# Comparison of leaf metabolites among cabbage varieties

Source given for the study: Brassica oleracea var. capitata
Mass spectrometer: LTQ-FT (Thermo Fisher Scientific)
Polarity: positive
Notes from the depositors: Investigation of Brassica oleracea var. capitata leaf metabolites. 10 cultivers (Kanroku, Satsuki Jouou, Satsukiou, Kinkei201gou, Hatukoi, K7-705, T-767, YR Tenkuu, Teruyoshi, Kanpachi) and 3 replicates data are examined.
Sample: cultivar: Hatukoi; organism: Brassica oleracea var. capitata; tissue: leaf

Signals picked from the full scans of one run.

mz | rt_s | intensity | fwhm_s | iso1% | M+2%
1124.721 | 3058 | 3.8e4 | 83 | - | -
309.997 | 3058 | 3.3e4 | 55 | - | -
1036.778 | 3058 | 2.1e4 | 75 | - | -
811.401 | 3058 | 1.9e4 | 44 | - | -
780.515 | 3058 | 1.8e4 | 79 | - | -
1038.793 | 3058 | 1.6e4 | 51 | - | -
702.537 | 3058 | 1.4e4 | 60 | 55 | -
575.503 | 3058 | 1.1e4 | 30 | - | -
729.447 | 3058 | 9.2e3 | 33 | - | -
724.466 | 3058 | 9.0e3 | 21 | - | -
723.461 | 3058 | 8.9e3 | 7 | - | -
1311.061 | 3058 | 7.7e3 | 14 | - | -
818.414 | 3060 | 1.4e4 | 35 | - | -
782.560 | 3060 | 1.3e4 | 26 | - | -
615.405 | 3060 | 1.0e4 | 14 | - | -
1139.850 | 3060 | 9.7e3 | 41 | - | -
539.617 | 3062 | 1.4e4 | 12 | - | -
1115.732 | 3062 | 9.2e3 | 49 | - | -
758.532 | 3062 | 8.5e3 | 24 | - | -
1014.793 | 3063 | 3.2e4 | 80 | - | -
1317.754 | 3063 | 2.6e4 | 126 | 78 | -
1062.509 | 3063 | 1.8e4 | 49 | - | -
1039.797 | 3063 | 1.3e4 | 61 | - | -
781.521 | 3063 | 9.6e3 | 21 | - | -
223.456 | 3063 | 9.0e3 | 40 | - | -
1123.792 | 3063 | 8.6e3 | 33 | - | -
1320.774 | 3065 | 2.1e4 | 144 | - | -
704.523 | 3065 | 1.8e4 | 66 | - | -
1124.797 | 3065 | 1.0e4 | 42 | - | -
1139.585 | 3065 | 9.9e3 | 19 | - | -
702.524 | 3065 | 8.6e3 | 21 | - | -
381.035 | 3067 | 5.0e4 | 9 | - | -
574.491 | 3067 | 1.5e4 | 30 | - | -
1295.766 | 3067 | 1.5e4 | 59 | - | -
810.900 | 3069 | 2.5e4 | 17 | - | -
269.811 | 3069 | 1.2e4 | 17 | - | -
924.272 | 3069 | 1.2e4 | 42 | - | -
308.000 | 3070 | 4.4e4 | 21 | - | -
1084.691 | 3070 | 3.3e4 | 148 | - | -
1093.844 | 3070 | 1.6e4 | 81 | - | -
818.915 | 3070 | 9.4e3 | 12 | - | -
378.049 | 3070 | 9.0e3 | 57 | - | -
702.474 | 3070 | 8.1e3 | 53 | - | -
1495.826 | 3072 | 1.5e4 | 30 | - | -
1088.523 | 3072 | 1.2e4 | 30 | - | -
1321.778 | 3072 | 1.0e4 | 35 | - | -
1120.658 | 3072 | 8.9e3 | 42 | - | -
336.326 | 3074 | 4.0e4 | 12 | - | -
1443.051 | 3074 | 1.4e4 | 27 | - | -
640.287 | 3074 | 1.1e4 | 7 | - | -
842.623 | 3074 | 9.8e3 | 11 | - | -
943.655 | 3074 | 9.8e3 | 25 | - | -
1114.731 | 3074 | 9.2e3 | 23 | - | -
378.018 | 3076 | 2.2e4 | 16 | - | -
1340.839 | 3076 | 1.4e4 | 21 | - | -
1465.026 | 3076 | 1.1e4 | 9 | - | -
376.022 | 3077 | 2.3e4 | 16 | - | -
658.510 | 3077 | 1.9e4 | 42 | 48 | -
732.593 | 3077 | 1.7e4 | 27 | 67 | -
886.556 | 3077 | 9.1e3 | 37 | - | -
1440.027 | 3077 | 9.0e3 | 20 | - | -
1442.036 | 3077 | 8.8e3 | 20 | - | -
610.211 | 3077 | 8.3e3 | 84 | - | -
655.276 | 3079 | 1.7e4 | 16 | - | -
1176.696 | 3079 | 1.5e4 | 25 | - | -
1417.037 | 3079 | 1.3e4 | 12 | - | -
732.530 | 3081 | 4.4e4 | 32 | 40 | -
1060.512 | 3081 | 2.0e4 | 94 | - | -
1118.653 | 3081 | 1.9e4 | 157 | - | -
919.655 | 3081 | 1.3e4 | 16 | - | -
617.514 | 3081 | 1.1e4 | 20 | - | -
1083.688 | 3083 | 4.6e4 | 271 | - | -
1341.842 | 3083 | 1.2e4 | 20 | - | -
1118.796 | 3083 | 8.6e3 | 54 | 72 | -
381.037 | 3085 | 4.0e4 | 16 | - | -
309.997 | 3085 | 2.7e4 | 7 | - | -
1176.196 | 3085 | 1.5e4 | 18 | - | -
1418.042 | 3085 | 1.1e4 | 18 | - | -
797.597 | 3085 | 9.6e3 | 27 | - | -
308.000 | 3086 | 4.7e4 | 12 | - | -
382.029 | 3086 | 4.1e4 | 18 | - | -
732.500 | 3086 | 1.2e4 | 30 | - | -
537.149 | 3086 | 1.0e4 | 12 | - | -
998.290 | 3086 | 8.3e3 | 14 | - | -
1123.796 | 3086 | 8.1e3 | 16 | - | -
381.035 | 3088 | 5.0e4 | 35 | - | -
376.021 | 3088 | 2.4e4 | 31 | - | -
1118.765 | 3088 | 1.4e4 | 80 | - | -
630.191 | 3088 | 9.5e3 | 23 | - | -
1293.756 | 3090 | 3.3e4 | 121 | - | -
1147.760 | 3090 | 1.1e4 | 16 | - | -
1061.517 | 3090 | 1.0e4 | 59 | - | -
702.474 | 3090 | 8.5e3 | 30 | - | -
717.526 | 3090 | 7.9e3 | 14 | - | -
378.018 | 3092 | 1.9e4 | 26 | - | -
614.484 | 3092 | 1.7e4 | 44 | - | -
796.594 | 3092 | 1.1e4 | 28 | - | -
733.477 | 3092 | 9.2e3 | 18 | - | -
391.284 | 3093 | 3.5e4 | 11 | - | -
1086.531 | 3093 | 1.2e4 | 11 | - | -
1084.492 | 3093 | 9.7e3 | 27 | - | -
810.940 | 3093 | 9.5e3 | 18 | - | -
1319.770 | 3095 | 2.8e4 | 138 | - | -
818.413 | 3095 | 1.7e4 | 17 | - | -
1085.694 | 3095 | 1.6e4 | 21 | - | -
1102.617 | 3095 | 1.0e4 | 42 | - | -
377.046 | 3097 | 1.5e4 | 7 | - | -
235.186 | 3097 | 1.5e4 | 53 | - | -
1037.780 | 3097 | 1.3e4 | 35 | - | -
382.029 | 3099 | 4.3e4 | 17 | - | -
1040.809 | 3099 | 1.8e4 | 123 | - | -
379.029 | 3099 | 1.6e4 | 60 | - | -
1022.770 | 3099 | 1.2e4 | 12 | - | -
237.187 | 3100 | 9.6e3 | 51 | - | -
382.036 | 3100 | 8.9e3 | 55 | - | -
570.458 | 3104 | 2.1e4 | 47 | - | -
609.238 | 3104 | 1.0e4 | 50 | - | -
391.274 | 3106 | 1.1e4 | 19 | - | -
842.714 | 3106 | 9.9e3 | 35 | - | -
308.000 | 3107 | 4.6e4 | 41 | - | -
309.997 | 3107 | 3.6e4 | 23 | 23 | -
842.626 | 3107 | 2.1e4 | 52 | - | -
643.588 | 3107 | 1.2e4 | 12 | - | -
810.437 | 3107 | 8.3e3 | 54 | - | -
625.457 | 3109 | 1.6e4 | 22 | - | -
1140.578 | 3109 | 1.1e4 | 54 | - | -
380.022 | 3111 | 2.7e4 | 201 | - | -
999.559 | 3111 | 2.2e4 | 22 | 54 | -
377.032 | 3111 | 2.0e4 | 55 | - | -
842.653 | 3111 | 1.6e4 | 46 | - | -
1495.815 | 3111 | 1.6e4 | 22 | - | -
311.995 | 3112 | 1.4e4 | 15 | - | -
610.274 | 3112 | 1.1e4 | 14 | - | -
1124.721 | 3114 | 4.4e4 | 42 | - | -
309.997 | 3114 | 3.4e4 | 31 | - | -
392.287 | 3114 | 3.3e4 | 12 | - | -
961.586 | 3114 | 1.7e4 | 27 | - | -
776.233 | 3114 | 1.7e4 | 118 | - | -
556.173 | 3114 | 9.0e3 | 17 | - | -
381.035 | 3116 | 5.2e4 | 15 | - | -
526.431 | 3116 | 2.1e4 | 26 | - | -
885.554 | 3116 | 1.5e4 | 137 | - | -
768.313 | 3116 | 1.1e4 | 14 | - | -
376.051 | 3116 | 8.9e3 | 36 | - | -
235.174 | 3118 | 1.8e4 | 20 | - | -
703.214 | 3118 | 1.4e4 | 69 | - | -
842.695 | 3118 | 1.3e4 | 26 | - | -
381.040 | 3118 | 8.8e3 | 12 | - | -
1372.378 | 3118 | 8.6e3 | 15 | - | -
956.631 | 3119 | 5.8e4 | 25 | 72 | -
1090.518 | 3119 | 1.1e4 | 25 | - | -
724.462 | 3119 | 8.1e3 | 17 | - | -
777.234 | 3121 | 1.2e4 | 50 | - | -
1114.728 | 3121 | 1.2e4 | 19 | - | -
1125.760 | 3121 | 1.1e4 | 56 | - | -
865.527 | 3123 | 2.3e4 | 30 | 66 | -
687.497 | 3123 | 9.6e3 | 22 | - | -
811.403 | 3123 | 7.9e3 | 10 | - | -
962.589 | 3124 | 1.3e4 | 10 | - | -
597.488 | 3124 | 1.1e4 | 15 | - | -
223.455 | 3124 | 8.7e3 | 29 | - | -
381.035 | 3126 | 4.7e4 | 18 | - | -
844.679 | 3126 | 2.5e4 | 61 | - | -
1370.384 | 3126 | 1.7e4 | 78 | 88 | -
717.526 | 3126 | 7.8e3 | 27 | - | -
1126.690 | 3128 | 5.4e4 | 272 | - | -
482.405 | 3128 | 1.7e4 | 46 | - | -
269.809 | 3128 | 9.6e3 | 20 | - | -
469.354 | 3129 | 2.7e4 | 46 | - | -
223.459 | 3129 | 1.2e4 | 27 | - | -
924.271 | 3129 | 1.2e4 | 44 | - | -
377.046 | 3131 | 1.6e4 | 34 | - | -
742.539 | 3131 | 1.4e4 | 26 | - | -
641.270 | 3131 | 1.4e4 | 27 | - | -
794.561 | 3131 | 1.3e4 | 21 | - | -
1139.695 | 3131 | 1.2e4 | 31 | - | -
630.191 | 3131 | 1.2e4 | 22 | - | -
1134.746 | 3131 | 1.1e4 | 20 | - | -
1139.732 | 3131 | 9.5e3 | 37 | - | -
843.656 | 3131 | 8.2e3 | 15 | - | -
738.507 | 3133 | 1.0e4 | 17 | - | -
1294.760 | 3134 | 2.1e4 | 128 | - | -
378.018 | 3134 | 1.6e4 | 20 | - | -
871.598 | 3134 | 9.7e3 | 11 | - | -
1219.781 | 3134 | 9.6e3 | 25 | - | -
497.111 | 3134 | 8.4e3 | 9 | - | -
382.029 | 3136 | 3.4e4 | 10 | - | -
540.947 | 3136 | 3.0e4 | 15 | - | -
616.502 | 3136 | 2.9e4 | 44 | - | -
612.208 | 3136 | 1.5e4 | 75 | - | -
864.654 | 3136 | 1.4e4 | 26 | - | -
311.995 | 3136 | 8.7e3 | 8 | - | -
1495.817 | 3137 | 1.5e4 | 23 | - | -
815.508 | 3137 | 1.2e4 | 25 | - | -
609.270 | 3139 | 1.7e4 | 29 | - | -
704.210 | 3139 | 1.1e4 | 21 | - | -
469.400 | 3139 | 1.0e4 | 12 | - | -
615.498 | 3140 | 5.4e4 | 47 | - | -
308.000 | 3140 | 3.9e4 | 13 | 15 | -
1385.825 | 3140 | 2.3e4 | 25 | 66 | -
777.552 | 3140 | 1.8e4 | 23 | - | -
794.536 | 3140 | 1.5e4 | 15 | - | -
843.629 | 3140 | 1.3e4 | 64 | - | -
1089.520 | 3140 | 1.2e4 | 17 | - | -
808.596 | 3140 | 9.3e3 | 23 | - | -
799.534 | 3142 | 2.5e4 | 30 | - | -
1062.509 | 3142 | 1.7e4 | 31 | - | -
1123.794 | 3143 | 1.3e4 | 83 | - | -
1140.575 | 3143 | 1.0e4 | 14 | - | -
1125.763 | 3145 | 9.6e3 | 50 | - | -
1146.756 | 3146 | 1.4e4 | 18 | - | -
1060.514 | 3146 | 1.1e4 | 43 | - | -
382.029 | 3148 | 4.0e4 | 10 | - | -
309.997 | 3148 | 2.8e4 | 19 | - | -
607.325 | 3148 | 2.3e4 | 22 | - | -
607.238 | 3148 | 2.0e4 | 9 | 53 | -
800.537 | 3148 | 1.4e4 | 23 | - | -
607.223 | 3148 | 7.8e3 | 16 | - | -
796.584 | 3149 | 1.1e4 | 12 | - | -
606.284 | 3149 | 9.8e3 | 13 | - | -
1101.767 | 3149 | 7.7e3 | 13 | 62 | -
1213.578 | 3151 | 6.3e4 | 17 | 90 | -
725.375 | 3151 | 2.7e4 | 36 | - | -
997.570 | 3151 | 1.8e4 | 19 | - | -
658.511 | 3151 | 8.0e3 | 12 | - | -
655.277 | 3152 | 2.8e4 | 19 | - | -
841.466 | 3152 | 2.0e4 | 23 | - | -
998.574 | 3152 | 1.9e4 | 16 | - | -
1291.768 | 3152 | 1.1e4 | 12 | - | -
842.696 | 3152 | 1.0e4 | 16 | - | -
733.478 | 3152 | 9.4e3 | 22 | - | -
1101.633 | 3152 | 8.6e3 | 42 | - | -
1215.591 | 3155 | 1.7e4 | 20 | - | -
1216.566 | 3155 | 1.3e4 | 20 | - | -
381.035 | 3156 | 4.4e4 | 20 | - | -
1142.660 | 3156 | 1.7e4 | 109 | - | -
1119.660 | 3158 | 1.3e4 | 12 | - | -
1062.507 | 3158 | 1.1e4 | 9 | - | -
1124.800 | 3158 | 7.7e3 | 16 | - | -
810.438 | 3158 | 7.6e3 | 13 | - | -
816.657 | 3159 | 5.9e4 | 51 | - | -
1215.559 | 3159 | 9.6e3 | 10 | - | -
615.476 | 3161 | 8.6e3 | 14 | - | -
378.049 | 3161 | 8.2e3 | 33 | - | -
1317.791 | 3161 | 8.2e3 | 16 | - | -
223.458 | 3162 | 1.2e4 | 15 | - | -
1085.695 | 3162 | 1.1e4 | 13 | - | -
817.660 | 3164 | 2.9e4 | 60 | - | -
1125.612 | 3164 | 2.1e4 | 244 | - | -
643.588 | 3164 | 1.5e4 | 23 | - | -
724.339 | 3164 | 9.5e3 | 25 | - | -
1123.753 | 3165 | 3.6e4 | 296 | 68 | -
308.000 | 3166 | 3.8e4 | 19 | - | -
811.402 | 3166 | 1.6e4 | 9 | - | -
1443.403 | 3166 | 1.1e4 | 10 | - | -
1123.534 | 3168 | 2.3e4 | 112 | - | -
1062.511 | 3168 | 1.0e4 | 16 | - | -
816.614 | 3168 | 1.0e4 | 54 | - | -
382.029 | 3169 | 3.0e4 | 31 | - | -
1106.672 | 3169 | 2.9e4 | 256 | - | -
740.523 | 3169 | 8.7e3 | 19 | - | -
1123.504 | 3171 | 1.2e4 | 16 | - | -
723.437 | 3171 | 1.2e4 | 54 | - | -
1119.652 | 3171 | 1.1e4 | 34 | 52 | -
1295.769 | 3172 | 1.2e4 | 19 | - | -
872.556 | 3172 | 8.9e3 | 32 | - | -
1105.669 | 3174 | 4.0e4 | 354 | - | -
309.998 | 3174 | 2.6e4 | 26 | - | -
430.375 | 3174 | 1.1e4 | 29 | - | -
1124.797 | 3174 | 9.7e3 | 18 | - | -
702.214 | 3175 | 2.7e4 | 198 | - | -
378.018 | 3175 | 1.5e4 | 15 | - | -
724.455 | 3175 | 8.6e3 | 12 | - | -
376.021 | 3177 | 1.7e4 | 19 | - | -
607.280 | 3178 | 2.6e4 | 15 | - | -
871.598 | 3178 | 9.2e3 | 13 | - | -
998.288 | 3178 | 8.9e3 | 12 | - | -
540.947 | 3180 | 3.2e4 | 35 | - | -
1495.829 | 3180 | 1.6e4 | 18 | - | -
885.553 | 3180 | 1.3e4 | 22 | - | -
1022.771 | 3180 | 1.1e4 | 12 | - | -
1444.407 | 3181 | 1.3e4 | 35 | 73 | -
829.580 | 3181 | 9.1e3 | 7 | - | -
1371.382 | 3183 | 1.7e4 | 7 | - | -
1315.737 | 3183 | 1.5e4 | 22 | - | -
726.325 | 3183 | 1.3e4 | 89 | - | -
666.603 | 3183 | 1.2e4 | 15 | - | -
1141.583 | 3183 | 9.0e3 | 25 | - | -
1107.674 | 3184 | 1.3e4 | 94 | - | -
429.373 | 3186 | 2.8e4 | 49 | - | -
495.098 | 3186 | 9.7e3 | 25 | - | -
311.995 | 3186 | 9.3e3 | 29 | - | -
1124.609 | 3187 | 6.1e4 | 300 | - | -
818.412 | 3187 | 1.5e4 | 19 | 82 | -
1134.746 | 3187 | 1.0e4 | 30 | - | -
308.000 | 3188 | 3.0e4 | 6 | - | -
1014.792 | 3188 | 1.3e4 | 40 | - | -
728.366 | 3188 | 1.0e4 | 22 | - | -
1140.700 | 3188 | 9.2e3 | 38 | - | -
382.029 | 3190 | 2.8e4 | 16 | - | -
625.276 | 3190 | 1.6e4 | 35 | - | -
630.191 | 3190 | 1.1e4 | 13 | - | -
1140.734 | 3190 | 8.6e3 | 24 | - | -
359.743 | 3191 | 1.2e4 | 18 | - | -
816.640 | 3191 | 8.8e3 | 31 | - | -
1020.750 | 3191 | 8.1e3 | 21 | - | -
609.270 | 3193 | 1.5e4 | 7 | - | -
223.462 | 3193 | 1.1e4 | 15 | - | -
728.485 | 3193 | 9.5e3 | 21 | - | -
1219.780 | 3194 | 1.6e4 | 119 | - | -
1118.651 | 3194 | 1.3e4 | 118 | 74 | -
308.000 | 3196 | 3.7e4 | 20 | - | -
725.495 | 3196 | 2.5e4 | 87 | - | -
733.478 | 3196 | 1.5e4 | 75 | - | -
628.499 | 3196 | 1.4e4 | 54 | - | -
705.526 | 3196 | 1.3e4 | 18 | - | -
610.211 | 3196 | 1.1e4 | 108 | - | -
1089.522 | 3196 | 8.7e3 | 11 | - | -
495.114 | 3197 | 4.6e4 | 119 | 26 | -
309.997 | 3197 | 3.0e4 | 27 | - | -
539.620 | 3197 | 1.3e4 | 17 | - | -
430.376 | 3197 | 1.2e4 | 9 | - | -
702.474 | 3197 | 9.0e3 | 83 | - | -
1445.407 | 3197 | 7.9e3 | 6 | - | -
1141.660 | 3199 | 4.9e4 | 197 | - | -
1121.641 | 3199 | 2.3e4 | 169 | - | -
1139.618 | 3199 | 1.8e4 | 25 | - | -
1139.573 | 3199 | 1.8e4 | 131 | 64 | 42
377.046 | 3199 | 1.4e4 | 28 | - | -
379.045 | 3199 | 1.2e4 | 15 | - | -
309.999 | 3200 | 2.4e4 | 9 | - | -
236.180 | 3200 | 1.6e4 | 92 | - | -
430.371 | 3202 | 1.4e4 | 23 | - | -
1062.508 | 3202 | 1.3e4 | 67 | - | -
1321.777 | 3202 | 8.8e3 | 9 | - | -
703.510 | 3204 | 3.4e4 | 81 | - | -
716.523 | 3204 | 2.2e4 | 87 | - | -
727.511 | 3204 | 1.8e4 | 56 | - | -
925.272 | 3204 | 1.1e4 | 27 | - | -
1122.645 | 3205 | 2.2e4 | 12 | - | -
1139.694 | 3205 | 1.3e4 | 40 | - | -
729.447 | 3205 | 1.0e4 | 91 | - | -
777.232 | 3205 | 8.2e3 | 17 | - | -
1369.385 | 3207 | 1.5e4 | 56 | - | -
1123.506 | 3207 | 1.2e4 | 12 | - | -
810.437 | 3207 | 1.0e4 | 37 | - | -
716.550 | 3207 | 7.9e3 | 23 | - | -
825.547 | 3207 | 7.6e3 | 46 | - | -
704.523 | 3208 | 2.2e4 | 86 | - | -
1495.814 | 3208 | 2.1e4 | 33 | - | -
1140.576 | 3208 | 1.4e4 | 42 | - | -
359.751 | 3208 | 1.3e4 | 50 | - | -
223.463 | 3208 | 1.1e4 | 14 | - | -
738.507 | 3208 | 1.0e4 | 31 | - | -
924.270 | 3208 | 9.4e3 | 6 | - | -
728.508 | 3208 | 8.6e3 | 22 | - | -
717.524 | 3208 | 8.4e3 | 12 | - | -
497.111 | 3210 | 1.7e4 | 54 | - | -
377.036 | 3210 | 1.6e4 | 11 | - | -
742.538 | 3210 | 1.4e4 | 52 | - | -
726.380 | 3210 | 1.1e4 | 12 | - | -
1139.731 | 3210 | 1.1e4 | 52 | - | -
811.401 | 3210 | 1.0e4 | 34 | - | -
376.022 | 3211 | 1.8e4 | 30 | - | -
885.554 | 3211 | 1.5e4 | 108 | - | -
712.500 | 3211 | 1.2e4 | 50 | - | -
643.588 | 3211 | 8.4e3 | 19 | - | -
731.462 | 3213 | 1.6e4 | 54 | - | -
1153.155 | 3213 | 1.1e4 | 17 | - | -
687.497 | 3213 | 1.0e4 | 20 | - | -
493.117 | 3214 | 4.4e4 | 93 | - | -
708.467 | 3214 | 2.0e4 | 17 | - | -
352.259 | 3214 | 1.3e4 | 63 | - | -
223.460 | 3214 | 8.7e3 | 14 | - | -
1089.520 | 3214 | 8.2e3 | 11 | - | -
1368.384 | 3216 | 1.1e4 | 64 | - | -
1125.760 | 3216 | 1.1e4 | 52 | - | -
1114.730 | 3216 | 8.7e3 | 9 | - | -
376.021 | 3218 | 1.6e4 | 9 | - | -
235.165 | 3218 | 1.3e4 | 56 | - | -
615.404 | 3218 | 9.0e3 | 17 | - | -
810.400 | 3219 | 2.6e4 | 64 | 101 | -
269.809 | 3219 | 1.1e4 | 30 | - | -
740.523 | 3219 | 9.7e3 | 13 | - | -
766.604 | 3219 | 9.2e3 | 25 | - | -
235.185 | 3221 | 1.1e4 | 71 | - | -
666.551 | 3221 | 9.7e3 | 19 | - | -
717.526 | 3221 | 9.0e3 | 17 | - | -
924.269 | 3221 | 8.6e3 | 9 | - | -
998.288 | 3221 | 8.6e3 | 14 | - | -
1021.766 | 3221 | 7.8e3 | 11 | - | -
617.420 | 3222 | 2.1e4 | 13 | - | -
818.413 | 3222 | 1.3e4 | 20 | - | -
1443.402 | 3224 | 1.0e4 | 16 | - | -
1140.700 | 3224 | 8.0e3 | 20 | - | -
827.564 | 3225 | 1.1e4 | 23 | - | -
1061.515 | 3227 | 1.3e4 | 13 | - | -
710.484 | 3227 | 1.1e4 | 27 | - | -
1101.610 | 3227 | 7.7e3 | 27 | - | -
871.554 | 3230 | 2.1e4 | 8 | - | -
